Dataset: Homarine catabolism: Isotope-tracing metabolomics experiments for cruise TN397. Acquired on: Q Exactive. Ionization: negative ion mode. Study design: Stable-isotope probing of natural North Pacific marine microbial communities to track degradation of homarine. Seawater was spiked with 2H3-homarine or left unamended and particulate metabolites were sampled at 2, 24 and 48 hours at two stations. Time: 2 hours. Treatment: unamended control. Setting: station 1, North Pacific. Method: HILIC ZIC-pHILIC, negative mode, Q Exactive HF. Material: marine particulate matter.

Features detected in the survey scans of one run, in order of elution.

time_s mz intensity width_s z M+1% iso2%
1361 220.0837 6.6e4 17 - - -
1361 144.0195 5.5e4 15 - - -
1362 228.0698 6.0e4 35 - - -
1363 112.9982 2.0e5 70 - - -
1364 99.0189 5.8e5 25 - - -
1364 132.9833 5.5e5 6 - - -
1364 110.0430 2.3e5 29 - - -
1364 61.0029 1.8e5 6 - - -
1364 101.0233 1.7e5 70 - - -
1364 211.9120 7.8e4 5 - - -
1364 182.0565 7.6e4 66 - - -
1364 203.0570 7.3e4 13 - - -
1364 164.0651 6.2e4 9 - - -
1364 106.0162 5.4e4 9 - - -
1364 103.0390 4.8e4 7 - - -
1364 123.0666 4.7e4 12 - - -
1364 137.0710 4.6e4 22 - - -
1364 72.9919 1.7e5 86 - - -
1364 133.9841 1.7e5 96 - - -
1364 66.0166 8.0e4 12 - - -
1364 218.0679 5.7e4 7 - - -
1364 189.0413 5.2e4 10 - - -
1364 194.0566 4.9e4 8 - - -
1366 132.0193 1.4e5 8 - - -
1366 190.0617 7.6e4 7 - - -
1366 136.0142 7.1e4 26 - - -
1366 180.0409 6.3e4 7 - - -
1366 83.0320 6.3e4 15 - - -
1366 96.0318 5.4e4 8 - - -
1367 61.0087 2.0e5 12 - - -
1367 185.0463 7.0e4 13 - - -
1367 99.0076 6.1e4 55 - - -
1369 107.0240 6.1e5 6 - - -
1370 61.0269 9.6e4 19 - - -
1372 198.0225 5.0e4 6 - - -
1373 61.0088 1.8e5 10 - - -
1373 174.9404 4.9e4 19 - - -
1377 131.0354 4.9e5 5 - - -
1377 108.0192 4.0e5 9 - - -
1377 66.0085 3.7e5 8 - - -
1377 119.0240 2.7e5 6 - - -
1377 149.0460 2.4e5 8 - - -
1377 160.0509 1.8e5 4 - - -
1377 158.0352 7.3e4 6 - - -
1377 149.0348 6.9e4 5 - - -
1377 94.0399 5.6e4 7 - - -
1377 92.0130 5.0e4 6 - - -
1377 188.0573 4.7e4 10 - - -
1378 165.0775 5.8e4 9 - - -
1378 107.0372 5.5e4 11 - - -
1378 146.0543 5.4e4 10 - - -
1378 68.0242 4.8e4 17 - - -
1378 61.0270 9.0e4 27 - - -
1380 122.0349 4.0e5 6 - - -
1382 211.9119 5.5e4 11 - - -
1385 61.0013 3.1e5 7 - - -
1387 61.0174 6.0e5 7 - - -
1388 61.0088 1.3e5 10 - - -
1390 76.9902 6.0e5 54 - - -
1390 271.9009 6.3e4 19 - - -
1391 94.9919 2.1e5 38 - - -
1394 264.9114 5.3e4 16 - - -
1395 133.9841 2.3e5 39 - - -
1395 191.9751 9.2e4 65 - - -
1396 207.9529 6.0e4 16 - - -
1397 122.0349 4.7e5 15 - - -
1398 94.9919 2.3e5 5 - - -
1398 103.0390 5.5e4 22 - - -
1400 208.9495 6.1e4 77 - - -
1401 214.0795 5.5e4 10 - - -
1403 143.0704 5.1e4 49 - - -
1405 122.0349 6.1e5 8 - - -
1405 94.9919 2.6e5 6 - - -
1406 87.0440 2.8e5 88 - - -
1406 116.9275 2.0e5 119 - - -
1407 96.9590 5.2e5 4 - - -
1410 108.0385 5.7e4 18 - - -
1410 198.0781 5.1e4 7 - - -
1411 96.9590 3.7e5 4 - - -
1411 106.0162 4.7e4 7 - - -
1413 91.0209 2.3e5 185 - - -
1413 61.0087 1.5e5 12 - - -
1413 100.0029 1.2e5 14 - - -
1413 61.0270 8.7e4 20 - - -
1413 93.0193 5.1e4 8 - - -
1415 61.0010 4.2e5 13 - - -
1415 93.0083 3.0e5 14 - - -
1415 181.0725 4.9e4 10 - - -
1416 96.9589 4.7e5 4 - - -
1417 100.0028 1.6e5 6 - - -
1417 227.0574 4.8e4 22 - - -
1418 92.9589 4.7e4 13 - - -
1419 94.9919 3.2e5 16 - - -
1419 139.0503 1.8e5 6 - - -
1419 93.0002 6.6e4 45 - - -
1420 61.9981 8.8e4 10 - - -
1421 75.0076 5.7e5 134 - - -
1423 61.0005 5.1e5 57 - - -
1423 121.0396 4.2e5 23 - - -
1423 121.0286 2.2e5 346 - - -
1423 116.0243 1.5e5 22 - - -
1424 101.0596 2.2e5 57 - - -
1424 143.0705 4.9e4 8 - - -
1424 114.0550 4.7e4 10 - - -
1425 115.0138 1.3e5 24 - - -
1425 214.0815 7.4e4 7 - - -
1425 92.9587 5.8e4 5 - - -
1425 138.9135 5.1e4 62 - - -
1426 121.0396 4.5e5 6 - - -
1426 61.0041 5.8e4 42 - - -
1426 117.0447 5.1e4 29 - - -
1426 189.0413 4.8e4 18 - - -
1427 96.9590 3.2e5 4 - - -
1427 128.0091 6.4e4 23 - - -
1427 172.0509 6.2e4 25 - - -
1427 96.9763 6.0e4 55 - - -
1428 82.0399 4.7e5 58 - - -
1428 115.0291 4.8e4 30 - - -
1429 61.0165 5.4e5 8 - - -
1429 61.0269 8.8e4 16 - - -
1429 83.0320 6.3e4 45 - - -
1429 120.9713 4.8e4 40 - - -
1430 93.0195 5.3e4 18 - - -
1431 142.0401 6.6e4 17 - - -
1432 111.0189 5.5e5 26 - - -
1432 110.0236 2.1e5 21 - - -
1432 153.0410 5.3e4 40 - - -
1432 174.9404 4.7e4 33 - - -
1433 61.0088 1.7e5 18 - - -
1435 118.0036 6.8e4 62 - - -
1435 203.0932 5.4e4 13 - - -
1435 192.0774 4.9e4 18 - - -
1435 89.0133 1.5e5 41 - - -
1435 142.0249 5.3e4 12 - - -
1435 139.0615 4.8e4 12 - - -
1436 98.0348 2.5e5 19 - - -
1436 173.0825 6.7e4 46 - - -
1436 115.0057 4.7e4 28 - - -
1437 150.0664 3.5e5 93 - - -
1437 230.0681 6.2e4 13 - - -
1437 147.0555 5.1e4 13 - - -
1437 132.0293 4.7e4 7 - - -
1438 105.0447 4.6e5 9 - - -
1438 137.0347 4.5e5 37 - - -
1438 123.0189 3.5e5 24 - - -
1438 72.9919 3.4e5 21 - - -
1438 142.0401 6.2e4 42 - - -
1438 99.9879 5.8e4 30 - - -
1438 221.0677 5.2e4 24 - - -
1438 84.0206 5.0e4 19 - - -
1439 81.0446 5.1e5 38 - - -
1439 157.0511 1.6e5 83 - - -
1439 123.0382 8.7e4 35 - - -
1439 198.0781 5.6e4 17 - - -
1439 111.0077 5.2e4 8 - - -
1439 106.0160 5.0e4 27 - - -
1439 80.0130 5.0e4 7 - - -
1440 125.0710 5.9e4 29 - - -
1440 92.9587 5.5e4 29 - - -
1441 94.9919 3.1e5 27 - - -
1441 88.9869 8.1e4 58 - - -
1442 93.0083 5.5e5 50 - - -
1442 121.0396 5.3e5 16 - - -
1442 138.0380 6.2e4 24 - - -
1443 61.0087 2.1e5 20 - - -
1444 101.0596 2.2e5 68 - - -
1444 61.0175 1.9e5 5 - - -
1444 61.0269 8.5e4 20 - - -
1444 120.9712 5.6e4 23 - - -
1444 172.9761 5.1e4 34 - - -
1445 157.0113 6.7e4 200 - - -
1445 92.9661 4.9e4 25 - - -
1446 72.9919 3.9e5 7 - - -
1446 102.0185 1.6e5 23 - - -
1446 85.0283 1.4e5 78 - - -
1446 117.0546 5.1e4 42 - - -
1446 114.0297 4.7e4 11 - - -
1447 115.0502 1.1e5 64 - - -
1447 207.0519 5.3e4 19 - - -
1447 171.0403 4.9e4 12 - - -
1447 92.9737 4.7e4 12 - - -
1447 76.9901 5.7e5 16 - - -
1447 128.0343 1.7e5 30 - - -
1447 176.0571 7.2e4 25 - - -
1447 68.0242 6.6e4 16 - - -
1448 61.0270 8.6e4 16 - - -
1448 195.0519 7.0e4 20 - - -
1448 144.0194 5.8e4 17 - - -
1448 137.0710 5.4e4 6 - - -
1448 248.9660 5.3e4 10 - - -
1449 171.1383 5.8e4 35 - - -
1450 98.0429 5.4e4 21 - - -
1450 140.0343 4.7e4 39 - - -
1451 129.0911 1.4e5 131 - - -
1451 117.0447 5.6e4 13 - - -
1451 190.9180 5.4e4 19 - - -
1452 110.0430 2.3e5 88 - - -
1452 61.0368 1.1e5 11 - - -
1452 122.0237 9.9e4 35 - - -
1452 97.0284 4.9e4 5 - - -
